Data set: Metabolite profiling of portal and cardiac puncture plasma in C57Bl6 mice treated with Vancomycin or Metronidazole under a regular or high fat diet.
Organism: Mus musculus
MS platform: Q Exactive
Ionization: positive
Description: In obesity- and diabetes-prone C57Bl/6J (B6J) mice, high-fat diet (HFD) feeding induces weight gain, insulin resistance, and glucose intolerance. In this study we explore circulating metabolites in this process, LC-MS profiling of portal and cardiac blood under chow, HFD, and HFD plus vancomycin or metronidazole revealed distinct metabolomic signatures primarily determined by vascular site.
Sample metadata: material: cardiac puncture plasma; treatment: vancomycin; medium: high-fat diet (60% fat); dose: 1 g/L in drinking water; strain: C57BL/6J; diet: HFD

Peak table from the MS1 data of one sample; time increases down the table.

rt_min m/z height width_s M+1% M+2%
2.16 206.080 1.8e5 6 - -
2.19 624.442 3.0e5 6 43 -
2.19 250.986 2.9e5 17 - -
2.19 144.981 2.8e5 1 - -
2.19 146.979 1.8e5 1 - -
2.24 225.998 7.2e5 6 10 -
2.24 333.188 3.6e5 6 - -
2.25 271.152 1.3e6 6 16 -
2.25 289.162 3.4e5 7 - -
2.25 253.141 2.5e5 8 - -
2.27 371.121 3.3e5 6 - -
2.27 112.075 2.1e5 8 - -
2.27 313.160 1.1e6 4 16 -
2.28 372.124 6.9e5 7 18 -
2.28 336.235 7.6e5 5 18 -
2.29 336.323 1.9e5 4 - -
2.29 266.137 1.8e5 6 - -
2.30 199.095 2.5e6 3 11 -
2.30 203.090 1.1e6 7 10 -
2.30 380.334 4.3e5 2 24 -
2.30 149.059 2.1e5 5 - -
2.30 241.142 1.9e6 3 16 -
2.30 173.080 1.1e6 2 10 -
2.30 277.162 9.2e5 2 14 -
2.30 155.069 7.7e5 3 - -
2.30 137.059 7.4e5 2 - -
2.30 234.132 6.4e5 3 9 -
2.30 127.075 2.6e5 2 - -
2.30 299.144 2.5e5 3 - -
2.30 391.147 2.5e5 3 - -
2.31 256.225 2.7e6 2 16 -
2.31 123.080 2.2e6 3 9 -
2.31 151.074 2.1e6 3 11 -
2.31 243.121 2.0e6 3 14 -
2.31 315.131 1.3e6 3 19 -
2.31 159.064 5.0e5 2 - -
2.31 373.137 3.7e5 2 27 -
2.31 489.206 3.6e5 2 29 -
2.31 254.210 3.5e5 2 - -
2.31 258.204 3.2e5 2 - -
2.31 141.054 2.5e5 2 - -
2.31 150.090 2.3e5 2 - -
2.31 190.143 2.3e5 3 - -
2.31 278.158 2.2e5 3 - -
2.31 205.106 1.9e5 3 - -
2.31 272.073 1.9e5 2 - -
2.31 273.251 1.9e6 2 18 -
2.31 175.147 1.5e6 2 13 -
2.31 141.090 1.0e6 5 11 -
2.31 173.116 1.0e6 4 13 -
2.31 155.106 9.5e5 2 9 -
2.31 95.085 5.9e5 3 - -
2.31 225.111 5.6e5 3 11 -
2.31 105.090 4.1e5 3 - -
2.31 229.192 3.1e5 2 - -
2.31 272.220 3.0e5 2 - -
2.31 119.085 2.5e5 3 - -
2.31 144.137 2.2e5 2 - -
2.31 265.080 2.2e5 2 - -
2.31 152.070 2.2e5 3 - -
2.31 375.152 2.0e5 2 - -
2.31 172.169 2.0e5 2 - -
2.32 250.176 7.6e5 2 - -
2.32 161.131 5.8e5 2 - -
2.32 137.095 4.7e5 3 - -
2.32 261.131 4.2e5 3 - -
2.32 540.230 3.9e5 2 32 -
2.32 109.101 3.8e5 2 - -
2.32 326.303 3.1e5 2 - -
2.32 328.318 3.0e5 2 - -
2.32 229.179 2.8e5 2 - -
2.32 185.030 2.7e5 11 - -
2.32 151.147 2.7e5 2 - -
2.32 645.287 2.5e5 2 29 -
2.32 115.075 2.4e5 3 - -
2.32 181.085 2.2e5 4 - -
2.32 466.407 2.1e5 2 - -
2.32 154.085 2.0e5 2 - -
2.32 97.101 1.8e5 1 - -
2.32 129.090 1.8e5 2 - -
2.32 263.147 2.3e6 3 15 -
2.32 197.152 1.2e6 2 13 -
2.32 246.058 1.2e6 2 10 -
2.32 179.142 1.0e6 2 14 -
2.32 285.128 9.6e5 3 14 -
2.32 153.090 9.3e5 3 13 -
2.32 131.106 5.3e5 3 - -
2.32 166.085 4.7e5 2 - -
2.32 377.168 4.6e5 3 22 -
2.32 240.194 3.6e5 2 - -
2.32 300.287 3.6e5 2 - -
2.32 217.161 3.6e5 4 - -
2.32 87.080 3.3e5 3 - -
2.32 81.069 3.2e5 3 - -
2.32 345.141 3.2e5 2 - -
2.32 303.178 3.1e5 2 - -
2.32 209.116 2.8e5 4 - -
2.32 559.170 2.5e5 2 - -
2.32 215.163 2.4e5 2 - -
2.32 377.131 2.1e5 4 - -
